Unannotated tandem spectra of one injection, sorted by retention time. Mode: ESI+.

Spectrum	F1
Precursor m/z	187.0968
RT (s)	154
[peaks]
122.1004 (44)
123.0783 (92)
124.0876 (46)
143.0938 (68)
171.0711 (40)
187.0983 (100)

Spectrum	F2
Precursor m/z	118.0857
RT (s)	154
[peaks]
98.3263 (21)
118.0864 (100)

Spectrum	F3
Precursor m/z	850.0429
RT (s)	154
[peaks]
241.0502 (23)
264.0981 (23)
267.9890 (31)
283.1447 (24)
303.1139 (24)
332.1516 (28)
396.1552 (27)
450.1266 (25)
481.9438 (24)
489.1100 (27)
503.1507 (31)
543.9536 (27)
579.1726 (23)
591.2383 (26)
611.9455 (25)
622.2021 (25)
635.9736 (28)
808.0006 (100)

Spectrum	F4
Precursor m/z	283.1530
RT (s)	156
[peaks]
121.1030 (33)
129.0887 (42)
130.9952 (45)
165.1202 (31)
168.1070 (39)
172.0607 (24)
176.9133 (35)
208.0883 (40)
223.1485 (41)
224.0373 (27)
229.1514 (47)
244.0752 (29)
249.1921 (43)
260.0870 (49)
265.1400 (73)
265.2560 (46)
275.1537 (27)
283.1518 (100)

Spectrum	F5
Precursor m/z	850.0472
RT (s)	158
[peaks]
225.0591 (38)
227.9343 (39)
315.0206 (32)
325.0958 (31)
341.9031 (33)
388.9869 (36)
391.9251 (33)
413.8817 (30)
431.9505 (47)
499.1324 (48)
567.0233 (32)
660.5975 (34)
675.9760 (33)
693.0849 (30)
783.5023 (30)
786.7665 (31)
807.9977 (100)
850.0504 (61)

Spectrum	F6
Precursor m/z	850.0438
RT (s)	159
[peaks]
225.1426 (15)
247.9259 (15)
305.9727 (15)
341.1940 (15)
359.0323 (13)
412.2615 (16)
429.9613 (13)
439.0320 (13)
477.3639 (15)
483.1887 (13)
543.9586 (13)
589.1862 (14)
611.1298 (15)
742.5411 (19)
806.6409 (19)
807.9970 (100)
809.0175 (32)
850.0532 (19)

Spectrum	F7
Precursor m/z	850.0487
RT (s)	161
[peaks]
98.1116 (28)
177.0615 (34)
187.9559 (32)
237.9370 (29)
247.9071 (30)
247.9337 (32)
251.1290 (34)
288.9784 (34)
329.1190 (30)
340.9224 (27)
498.0139 (32)
550.1403 (38)
564.9613 (29)
668.1863 (28)
675.9865 (34)
722.1470 (30)
807.9988 (100)
850.0502 (56)

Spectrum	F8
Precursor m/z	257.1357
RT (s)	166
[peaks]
99.0432 (12)
107.0533 (8)
111.0809 (13)
113.0824 (9)
117.0917 (11)
133.0830 (6)
149.0982 (12)
188.9683 (11)
195.0143 (7)
203.1085 (13)
221.0715 (10)
223.0979 (10)
223.1306 (9)
225.0590 (11)
235.0814 (7)
239.1490 (9)
240.1436 (9)
257.1359 (100)

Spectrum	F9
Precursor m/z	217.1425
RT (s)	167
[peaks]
99.0432 (11)
113.0570 (26)
125.0639 (40)
131.1112 (43)
139.1102 (43)
145.0528 (59)
149.0084 (35)
151.0611 (26)
159.0856 (46)
171.1361 (28)
173.0791 (37)
174.0665 (36)
181.0836 (40)
182.0854 (48)
197.1689 (4)
199.1362 (33)
201.1132 (36)
217.1435 (100)

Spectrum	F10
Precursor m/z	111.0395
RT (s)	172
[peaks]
88.0237 (67)
93.8602 (63)
97.0278 (100)
99.0137 (61)
102.0340 (74)
105.1287 (21)

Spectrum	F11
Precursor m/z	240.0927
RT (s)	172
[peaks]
99.0433 (100)
107.0864 (53)
109.0663 (62)
123.0778 (40)
129.1091 (41)
133.0809 (38)
135.0813 (44)
137.0965 (30)
143.0987 (37)
145.0123 (32)
163.1160 (46)
166.0924 (33)
221.1250 (33)
223.0952 (31)
223.1308 (44)
225.1129 (46)
240.0914 (98)

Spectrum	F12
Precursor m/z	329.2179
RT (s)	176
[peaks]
109.0661 (36)
127.8538 (36)
137.8633 (30)
151.0725 (43)
152.9164 (28)
155.1012 (39)
175.1192 (60)
188.1221 (30)
237.1219 (28)
247.2126 (28)
255.1119 (27)
269.0804 (40)
271.1682 (29)
275.1206 (58)
281.1233 (29)
285.1083 (40)
289.0897 (27)
329.2185 (100)

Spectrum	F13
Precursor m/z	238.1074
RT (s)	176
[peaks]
87.0434 (80)
120.0802 (100)
121.0811 (50)
137.0941 (41)
167.0878 (43)
187.0602 (68)
192.1047 (57)
195.1198 (72)
202.1181 (43)
207.0628 (41)
219.0956 (51)
220.1002 (52)
221.1129 (53)
221.1337 (50)
238.1106 (65)

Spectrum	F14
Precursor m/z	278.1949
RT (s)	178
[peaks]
107.0513 (50)
136.0996 (63)
139.1195 (50)
149.0216 (92)
151.0342 (54)
181.0541 (42)
183.1412 (40)
193.0399 (54)
204.0502 (46)
204.0899 (44)
207.1515 (60)
211.0466 (41)
217.1051 (45)
243.1587 (100)
244.1571 (49)
244.9486 (47)
251.0658 (40)
257.0927 (52)

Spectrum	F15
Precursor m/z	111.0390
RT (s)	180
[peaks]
74.9724 (63)
91.0256 (100)
95.0871 (67)
97.0257 (71)
99.0195 (19)
100.0329 (75)

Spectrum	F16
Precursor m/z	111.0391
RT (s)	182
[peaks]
98.2732 (18)
98.2988 (9)
98.5118 (100)
99.5266 (36)
108.5365 (40)

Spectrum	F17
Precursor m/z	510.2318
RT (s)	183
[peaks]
139.0492 (18)
142.0020 (21)
151.0733 (21)
181.0500 (100)
191.0921 (19)
197.0852 (18)
237.1065 (18)
253.1206 (18)
267.1556 (50)
277.1191 (20)
295.2263 (21)
297.1079 (18)
308.1532 (30)
325.0884 (23)
341.1314 (21)
498.4794 (22)
507.4706 (18)
507.4963 (22)

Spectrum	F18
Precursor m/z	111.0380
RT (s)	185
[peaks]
88.0236 (13)
96.5074 (49)
97.2706 (18)
98.5110 (100)
98.6084 (12)
108.5347 (40)

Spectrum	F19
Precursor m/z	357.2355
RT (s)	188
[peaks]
89.0596 (39)
124.0810 (24)
133.0851 (63)
144.0848 (22)
155.0973 (28)
158.9685 (21)
173.1340 (24)
199.1306 (56)
221.1413 (44)
279.0685 (25)
281.1845 (27)
287.1731 (22)
293.1702 (30)
310.0978 (25)
338.1931 (24)
340.2146 (100)
340.7111 (31)
351.1915 (25)

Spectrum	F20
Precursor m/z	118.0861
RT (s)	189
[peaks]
81.7802 (20)
118.0863 (100)

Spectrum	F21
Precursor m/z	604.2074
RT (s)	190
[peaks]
86.0927 (24)
247.0688 (28)
263.1459 (25)
265.0973 (29)
279.1248 (26)
325.0418 (31)
347.1906 (31)
367.2106 (26)
375.0384 (25)
404.1721 (27)
413.9461 (24)
425.1165 (24)
440.2488 (23)
441.1485 (32)
464.1139 (29)
469.1511 (26)
591.9008 (38)
604.2070 (100)

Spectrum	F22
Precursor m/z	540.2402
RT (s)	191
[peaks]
108.9997 (38)
157.1041 (34)
163.0295 (38)
163.0776 (52)
177.0912 (71)
178.0981 (53)
181.0465 (100)
188.0839 (39)
221.1248 (46)
222.1259 (39)
224.0759 (38)
246.9220 (35)
295.1409 (40)
313.1356 (36)
325.0848 (36)
325.1406 (35)
331.1520 (87)
344.1120 (37)

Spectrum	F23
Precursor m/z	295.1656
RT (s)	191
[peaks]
85.0629 (61)
87.0787 (51)
109.0994 (40)
139.0445 (77)
139.0797 (62)
140.0732 (67)
149.1007 (41)
190.1178 (37)
195.1226 (41)
203.1397 (39)
219.1457 (35)
222.0895 (36)
251.1792 (45)
271.0176 (40)
276.0942 (59)
277.1158 (43)
277.2019 (50)
295.1621 (100)

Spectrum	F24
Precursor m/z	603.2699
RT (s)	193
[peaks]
153.0565 (12)
167.0669 (18)
227.0620 (29)
229.0639 (15)
245.0700 (51)
246.1322 (14)
263.0821 (67)
263.1168 (13)
281.0957 (13)
395.1507 (14)
415.1636 (100)
416.1679 (43)
418.4355 (13)
433.1744 (13)
441.1496 (19)
451.2280 (13)
596.2857 (14)
601.3595 (13)

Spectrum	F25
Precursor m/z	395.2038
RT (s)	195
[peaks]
113.0253 (67)
159.1088 (96)
163.0802 (72)
223.0949 (47)
229.0519 (67)
232.1401 (53)
232.1674 (81)
242.0697 (49)
255.0916 (49)
275.1832 (39)
323.2557 (72)
337.1701 (53)
344.1266 (54)
359.2316 (85)
376.3561 (100)
377.2282 (94)
385.0991 (81)
393.1871 (79)

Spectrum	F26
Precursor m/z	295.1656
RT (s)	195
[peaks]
87.0434 (23)
95.1045 (31)
99.0511 (34)
109.1035 (24)
121.0373 (20)
121.0570 (26)
159.0763 (21)
174.1636 (22)
193.0842 (22)
201.0315 (23)
203.1369 (28)
212.8946 (22)
237.1464 (24)
245.0638 (19)
249.1167 (30)
277.1571 (52)
278.1513 (28)
295.1618 (100)

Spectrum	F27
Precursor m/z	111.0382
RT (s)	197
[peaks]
85.7647 (5)
88.0218 (45)
89.5635 (25)
96.0082 (44)
98.4960 (52)
98.5131 (100)
99.5147 (49)
99.5296 (52)
100.2259 (41)
106.3982 (15)

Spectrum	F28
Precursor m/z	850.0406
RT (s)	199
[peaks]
173.0869 (28)
181.1023 (29)
247.1032 (31)
248.9128 (28)
295.1034 (25)
328.1350 (28)
405.0879 (29)
407.1110 (25)
450.9453 (29)
473.2390 (33)
499.1855 (30)
561.1495 (24)
685.2252 (26)
798.6375 (30)
804.2032 (29)
806.2905 (28)
807.9937 (100)
850.0449 (29)

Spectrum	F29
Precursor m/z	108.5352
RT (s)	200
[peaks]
89.2871 (39)
97.0296 (46)
98.5142 (100)

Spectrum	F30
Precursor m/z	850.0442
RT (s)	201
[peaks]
188.0812 (17)
192.1103 (18)
210.1148 (20)
233.1257 (24)
249.9017 (19)
273.9184 (26)
297.1046 (19)
299.9226 (17)
305.1490 (21)
323.1558 (32)
343.1060 (22)
498.1778 (21)
590.9871 (19)
635.3572 (19)
709.3878 (18)
808.0003 (100)
808.9984 (23)
850.0448 (29)

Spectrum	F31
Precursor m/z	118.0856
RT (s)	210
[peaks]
116.9649 (14)
118.0863 (100)
118.4682 (2)

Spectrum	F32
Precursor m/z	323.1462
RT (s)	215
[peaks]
97.0610 (20)
105.0634 (15)
133.1037 (16)
169.0827 (21)
173.1184 (16)
193.0566 (25)
207.1030 (18)
211.0756 (19)
212.9513 (16)
235.0998 (23)
276.9902 (30)
280.0657 (23)
306.1431 (18)
306.1834 (20)
307.2049 (15)
321.1293 (20)
321.1809 (28)
323.1449 (100)

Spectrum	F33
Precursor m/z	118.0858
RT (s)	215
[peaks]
101.0236 (15)
118.0866 (100)

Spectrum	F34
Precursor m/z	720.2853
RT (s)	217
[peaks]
137.0684 (59)
173.1549 (48)
177.0905 (41)
181.0497 (100)
182.0533 (42)
199.0576 (47)
208.0767 (50)
219.1015 (44)
287.1191 (43)
301.1064 (52)
314.1424 (61)
331.1509 (41)
386.2469 (47)
410.9626 (48)
411.1036 (48)
523.2350 (62)
656.2357 (43)
668.0111 (53)

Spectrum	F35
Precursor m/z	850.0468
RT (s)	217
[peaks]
107.0863 (47)
195.1004 (36)
248.9221 (35)
299.9278 (37)
321.2110 (41)
331.1126 (40)
337.0607 (34)
348.9746 (39)
374.1381 (40)
432.9442 (39)
440.0903 (38)
451.9505 (41)
535.3364 (37)
563.9549 (36)
758.2073 (43)
807.9969 (100)
834.8189 (43)
850.0402 (84)

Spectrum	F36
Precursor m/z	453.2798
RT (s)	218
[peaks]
137.0583 (85)
143.1081 (70)
155.0695 (63)
158.0899 (69)
165.1226 (60)
173.0858 (72)
197.1131 (55)
218.9397 (84)
233.0133 (53)
237.1249 (53)
353.0492 (69)
419.1679 (71)
431.1284 (59)
433.2527 (55)
438.1990 (60)
438.2459 (66)
451.2583 (93)
453.2827 (100)

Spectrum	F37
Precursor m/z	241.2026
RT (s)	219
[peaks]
99.0828 (40)
111.0578 (27)
135.0418 (36)
138.1224 (36)
179.1067 (27)
183.1708 (45)
187.1037 (27)
216.9674 (29)
223.1662 (21)
225.1156 (27)
241.2054 (100)

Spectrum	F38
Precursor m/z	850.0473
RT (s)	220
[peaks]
132.9821 (19)
140.0661 (30)
187.0928 (20)
195.0670 (23)
227.1754 (20)
296.1389 (24)
417.8949 (27)
447.1201 (27)
506.2499 (23)
543.9632 (26)
656.1846 (20)
675.7350 (20)
697.3141 (20)
713.5764 (29)
753.4741 (21)
807.9929 (100)
809.0073 (59)
850.0406 (22)

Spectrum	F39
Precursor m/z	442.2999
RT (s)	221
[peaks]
103.0750 (50)
118.0854 (32)
129.0915 (32)
140.0661 (48)
147.1007 (49)
163.0168 (27)
191.1223 (55)
197.0796 (44)
203.0960 (36)
209.1649 (27)
230.1484 (24)
245.0450 (25)
251.1256 (24)
303.1935 (26)
314.1036 (28)
382.7814 (33)
425.2736 (70)
442.2999 (100)

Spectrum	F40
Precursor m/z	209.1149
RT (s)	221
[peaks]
93.8678 (27)
100.9416 (20)
137.0940 (30)
149.0592 (73)
173.1340 (37)
175.0979 (100)
180.7787 (4)
183.1385 (29)
191.1443 (37)
191.1663 (36)
194.1048 (29)
209.1160 (61)

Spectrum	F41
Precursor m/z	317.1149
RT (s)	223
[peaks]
83.0887 (53)
99.0432 (96)
107.0519 (64)
108.0533 (41)
115.0357 (50)
149.0655 (50)
149.0812 (99)
153.1279 (60)
165.0895 (50)
177.0138 (50)
185.0333 (82)
249.0288 (44)
260.1298 (50)
267.0331 (57)
279.0319 (39)
285.1251 (50)
285.1654 (45)
317.1197 (100)

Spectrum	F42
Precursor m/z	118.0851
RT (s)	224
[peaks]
116.9669 (20)
118.0868 (100)
118.1503 (6)

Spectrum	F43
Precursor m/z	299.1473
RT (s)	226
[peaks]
89.0618 (50)
125.0950 (33)
143.0700 (39)
146.0506 (44)
149.0618 (32)
159.1139 (31)
212.0817 (35)
237.1127 (35)
247.2407 (46)
253.8517 (31)
254.2129 (52)
258.0083 (47)
258.0786 (32)
265.1782 (43)
279.1548 (41)
297.1216 (38)
297.1764 (34)
299.1439 (100)

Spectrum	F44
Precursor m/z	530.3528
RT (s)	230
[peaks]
87.0416 (18)
129.0909 (23)
133.0877 (16)
139.0751 (22)
147.1000 (17)
183.1037 (17)
192.1296 (17)
214.1307 (15)
217.1462 (16)
225.0979 (18)
229.1273 (16)
259.1560 (16)
273.1853 (17)
321.2326 (16)
374.1382 (18)
477.2813 (18)
527.1989 (17)
530.3527 (100)

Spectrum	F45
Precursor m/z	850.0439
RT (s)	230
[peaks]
177.0509 (17)
182.9692 (27)
254.9775 (17)
282.8839 (18)
321.2005 (22)
335.1839 (19)
340.1152 (18)
366.9861 (15)
379.0647 (15)
453.9222 (15)
480.2260 (18)
547.2228 (15)
551.5142 (18)
655.9611 (15)
669.2606 (16)
675.9733 (23)
806.8271 (17)
808.0020 (100)

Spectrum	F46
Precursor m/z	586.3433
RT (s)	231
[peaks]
84.0447 (44)
110.8883 (48)
123.0468 (44)
140.0685 (55)
159.0989 (44)
165.0895 (44)
247.1345 (51)
262.1311 (41)
283.1582 (41)
292.8674 (48)
333.1923 (45)
355.1179 (45)
406.1369 (46)
417.0949 (45)
442.0527 (48)
467.2715 (54)
525.0876 (46)
586.3477 (100)

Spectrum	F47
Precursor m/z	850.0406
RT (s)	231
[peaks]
171.1154 (27)
207.0800 (22)
217.0889 (22)
258.9288 (24)
290.1995 (26)
304.0977 (24)
319.9298 (31)
359.9783 (23)
389.1632 (27)
419.1640 (24)
451.9549 (24)
463.4719 (31)
521.2953 (23)
636.8715 (25)
672.0817 (24)
807.9929 (100)
828.2441 (23)
850.0378 (49)

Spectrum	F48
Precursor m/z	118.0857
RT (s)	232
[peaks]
89.0787 (13)
118.0856 (100)

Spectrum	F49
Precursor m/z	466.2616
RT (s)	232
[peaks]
140.0685 (36)
167.0698 (36)
171.0990 (36)
189.1078 (38)
235.0967 (49)
241.1059 (36)
246.1480 (37)
287.1472 (100)
289.0966 (40)
299.1263 (41)
308.1952 (38)
317.1624 (69)
400.1180 (35)
409.2156 (35)
413.2186 (38)
427.1587 (36)
447.2650 (56)
464.2469 (39)

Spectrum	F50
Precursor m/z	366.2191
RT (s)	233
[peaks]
101.0596 (83)
107.0863 (70)
111.0830 (76)
151.0905 (65)
153.0886 (100)
164.1076 (81)
165.1253 (92)
167.0724 (87)
198.2228 (52)
263.9883 (76)
272.1709 (94)
312.2007 (52)
321.0972 (75)
325.0921 (46)
325.2032 (51)
329.1658 (60)
349.2013 (43)
364.3061 (62)

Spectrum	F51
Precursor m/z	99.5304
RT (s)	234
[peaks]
88.0255 (100)
90.5237 (57)
96.0900 (15)
96.1543 (48)

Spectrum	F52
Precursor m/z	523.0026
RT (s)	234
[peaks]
121.0833 (74)
155.0973 (100)
178.1211 (41)
179.0642 (45)
199.1278 (60)
243.1550 (55)
261.1375 (49)
269.1392 (41)
331.1163 (60)
331.1453 (46)
359.0096 (40)
451.2663 (40)
477.2508 (53)
498.4974 (47)
502.0456 (49)
505.3427 (45)
518.3267 (45)
520.2972 (45)

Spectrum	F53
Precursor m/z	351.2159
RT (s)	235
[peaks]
80.0243 (46)
103.0760 (52)
113.0275 (38)
123.0821 (43)
136.0695 (36)
159.0612 (44)
184.0816 (43)
223.1663 (47)
263.1879 (51)
279.0319 (42)
301.2065 (68)
306.2195 (40)
316.1894 (46)
323.1451 (55)
335.2820 (45)
340.6726 (46)
349.2014 (34)
351.2126 (100)

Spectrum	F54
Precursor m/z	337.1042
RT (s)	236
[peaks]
125.0962 (85)
177.0799 (22)
195.0699 (51)
233.1499 (81)
235.9417 (78)
250.9430 (76)
261.1439 (85)
300.1689 (98)
303.0690 (93)
306.7172 (100)
309.1102 (88)
318.1650 (71)
319.2865 (81)
321.1968 (44)
335.1756 (69)
335.1844 (53)
335.1959 (80)

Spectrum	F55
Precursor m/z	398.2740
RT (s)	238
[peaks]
99.0808 (41)
99.1164 (34)
103.0719 (33)
115.0719 (57)
126.0753 (36)
137.0964 (38)
147.1015 (58)
175.1172 (42)
188.0648 (37)
205.1221 (36)
215.1062 (33)
223.1364 (49)
227.1574 (36)
283.1462 (36)
292.2179 (33)
320.9154 (35)
355.1477 (33)
398.2734 (100)

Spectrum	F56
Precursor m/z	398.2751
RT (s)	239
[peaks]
114.0952 (29)
140.0685 (30)
147.1000 (100)
148.1071 (28)
149.0919 (34)
177.1143 (29)
209.1116 (29)
247.0627 (28)
297.1902 (31)
313.9030 (32)
315.0522 (31)
323.2095 (33)
357.3316 (37)
357.7752 (31)
379.7191 (29)
381.2624 (28)
383.2024 (42)
398.2755 (63)

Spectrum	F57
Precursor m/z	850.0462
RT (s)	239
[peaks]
216.9500 (42)
249.9615 (42)
282.1188 (45)
283.0745 (42)
319.9405 (42)
343.9646 (46)
443.1485 (42)
509.1797 (43)
542.1378 (59)
598.3607 (47)
611.1494 (41)
637.5840 (42)
675.9949 (62)
713.9167 (50)
808.0043 (100)
808.9965 (46)
811.2431 (39)
819.0814 (40)

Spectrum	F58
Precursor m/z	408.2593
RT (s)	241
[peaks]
123.0844 (29)
143.1079 (27)
162.0766 (37)
171.1035 (29)
189.1105 (62)
203.1300 (31)
231.1197 (53)
242.1999 (25)
245.1393 (44)
248.1545 (27)
249.1294 (27)
269.1230 (34)
290.2098 (28)
373.1879 (26)
373.2253 (100)
374.2252 (44)
389.1987 (28)
408.2552 (45)

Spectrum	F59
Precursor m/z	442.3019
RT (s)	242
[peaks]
103.0753 (43)
113.0592 (17)
131.0339 (15)
131.1067 (16)
133.0647 (14)
147.1006 (53)
217.1169 (16)
263.1299 (19)
266.0628 (14)
301.2066 (21)
313.1568 (15)
337.2214 (17)
348.7037 (14)
365.6734 (18)
386.2276 (16)
423.2439 (18)
426.1404 (16)
442.3004 (100)

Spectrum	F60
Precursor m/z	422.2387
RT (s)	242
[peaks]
101.0595 (48)
109.0288 (56)
128.1215 (49)
140.1485 (52)
169.0827 (52)
177.0985 (54)
191.0070 (58)
207.1058 (48)
227.1261 (48)
229.1499 (50)
243.1257 (100)
245.1447 (48)
280.9313 (55)
285.8944 (61)
349.0156 (57)
350.1455 (50)
385.2295 (92)
403.1977 (50)

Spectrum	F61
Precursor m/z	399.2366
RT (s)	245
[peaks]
109.0600 (53)
139.0915 (35)
193.0898 (37)
205.1280 (44)
207.1373 (52)
217.1111 (42)
231.1026 (45)
245.1572 (44)
264.1144 (37)
283.1549 (39)
365.1908 (54)
365.2174 (64)
366.1868 (38)
367.1994 (62)
372.2603 (39)
379.2002 (40)
383.1474 (45)
399.2350 (100)

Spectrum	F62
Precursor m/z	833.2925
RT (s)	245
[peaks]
175.0331 (29)
192.1269 (34)
193.0815 (33)
203.1426 (35)
371.1565 (39)
403.1538 (29)
408.1266 (28)
475.2596 (27)
500.8037 (30)
625.1714 (30)
665.2604 (27)
665.3475 (31)
669.4201 (32)
698.6068 (29)
715.2720 (29)
820.2597 (27)
831.2800 (48)
833.3003 (100)

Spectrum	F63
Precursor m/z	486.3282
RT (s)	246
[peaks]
103.0735 (47)
118.0856 (38)
124.0391 (35)
150.1123 (36)
223.1309 (36)
227.0768 (35)
237.2752 (35)
265.0944 (38)
277.1658 (36)
325.7271 (37)
333.1708 (47)
353.2737 (49)
393.2173 (38)
409.1918 (35)
439.7781 (38)
449.2461 (38)
484.3564 (38)
486.3304 (100)

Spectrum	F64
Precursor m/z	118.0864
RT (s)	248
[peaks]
116.9735 (16)
118.0866 (100)
118.1742 (4)

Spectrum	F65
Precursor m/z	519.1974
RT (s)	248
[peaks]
126.0576 (19)
164.1077 (20)
270.0926 (20)
289.1780 (22)
293.1774 (23)
296.1497 (23)
297.0672 (21)
305.1563 (18)
308.0315 (19)
320.0262 (21)
342.9223 (21)
464.3159 (26)
498.4979 (24)
501.2937 (23)
504.2356 (21)
509.2611 (21)
517.2559 (21)
519.1967 (100)

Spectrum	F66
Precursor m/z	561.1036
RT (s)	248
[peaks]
103.0761 (48)
133.0855 (77)
146.0916 (47)
155.1000 (49)
177.1109 (100)
210.1237 (55)
221.1417 (48)
237.1436 (51)
243.1446 (54)
265.1624 (55)
295.6880 (53)
315.1902 (48)
328.2003 (55)
351.8815 (48)
387.1818 (51)
451.0725 (48)
523.1767 (49)
550.1243 (48)

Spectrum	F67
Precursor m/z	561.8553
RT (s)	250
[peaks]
81.0090 (62)
89.0582 (54)
102.0685 (58)
109.0683 (48)
109.1036 (51)
133.0855 (87)
166.0924 (52)
177.1088 (48)
188.1079 (65)
199.1224 (50)
221.1339 (100)
243.1619 (53)
270.8412 (62)
318.6938 (49)
358.9911 (60)
380.9561 (50)
451.2540 (50)
549.5881 (47)

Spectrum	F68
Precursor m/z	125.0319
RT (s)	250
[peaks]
106.0091 (37)
125.0342 (100)

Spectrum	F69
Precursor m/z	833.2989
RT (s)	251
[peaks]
137.0592 (68)
153.0567 (48)
195.1033 (58)
219.0987 (60)
227.1456 (53)
235.0755 (54)
254.2543 (47)
278.1849 (100)
319.1730 (58)
337.2143 (51)
346.1323 (54)
407.1112 (51)
413.1541 (48)
435.2373 (58)
449.2628 (46)
536.2065 (53)
697.4357 (49)
833.2892 (80)

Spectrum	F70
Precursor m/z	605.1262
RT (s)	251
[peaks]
133.0864 (68)
137.0615 (45)
177.1117 (100)
188.1059 (63)
197.0965 (49)
199.1195 (57)
221.1397 (50)
249.0698 (66)
261.1730 (50)
287.1800 (50)
289.1035 (54)
397.7516 (65)
521.7451 (59)
566.7394 (49)
596.4028 (69)
601.1067 (56)
602.1160 (52)
603.1854 (68)

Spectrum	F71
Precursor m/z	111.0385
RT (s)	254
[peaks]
87.0017 (83)
91.0293 (100)

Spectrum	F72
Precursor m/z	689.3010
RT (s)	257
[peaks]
153.0860 (22)
177.1062 (23)
183.0981 (21)
217.1255 (29)
233.1558 (23)
285.9749 (21)
292.0886 (29)
344.0822 (24)
355.2413 (30)
405.1957 (24)
430.7774 (24)
462.5604 (21)
499.2962 (31)
578.8470 (25)
642.2906 (22)
655.9859 (25)
686.1409 (23)
689.2908 (100)

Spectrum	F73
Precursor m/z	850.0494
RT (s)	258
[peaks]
149.0593 (58)
173.9880 (44)
221.0774 (47)
267.1889 (41)
295.1681 (43)
371.2289 (52)
383.1470 (51)
391.1891 (43)
426.2138 (49)
564.1530 (50)
595.7032 (48)
745.7778 (50)
775.7638 (52)
802.9855 (44)
807.9898 (83)
808.9974 (100)
823.2791 (45)
850.0391 (68)

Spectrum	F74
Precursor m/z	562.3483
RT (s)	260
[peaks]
99.0413 (47)
137.0615 (47)
163.0778 (49)
167.0673 (52)
177.1143 (68)
179.0730 (59)
179.1068 (54)
182.0909 (49)
288.1644 (55)
288.9242 (50)
387.1697 (47)
406.6700 (53)
425.1396 (44)
479.2768 (55)
525.3839 (55)
545.3038 (44)
560.3259 (51)
562.3465 (100)

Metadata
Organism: Homo sapiens
Instrument: maXis
Study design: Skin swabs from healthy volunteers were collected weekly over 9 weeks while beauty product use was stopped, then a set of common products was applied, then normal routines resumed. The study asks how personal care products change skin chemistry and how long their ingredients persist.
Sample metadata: time: week 0.5; clinical group: healthy; material: skin swab, Face; method: C18 positive ESI, maXis Q-TOF; treatment: personal products before study
Data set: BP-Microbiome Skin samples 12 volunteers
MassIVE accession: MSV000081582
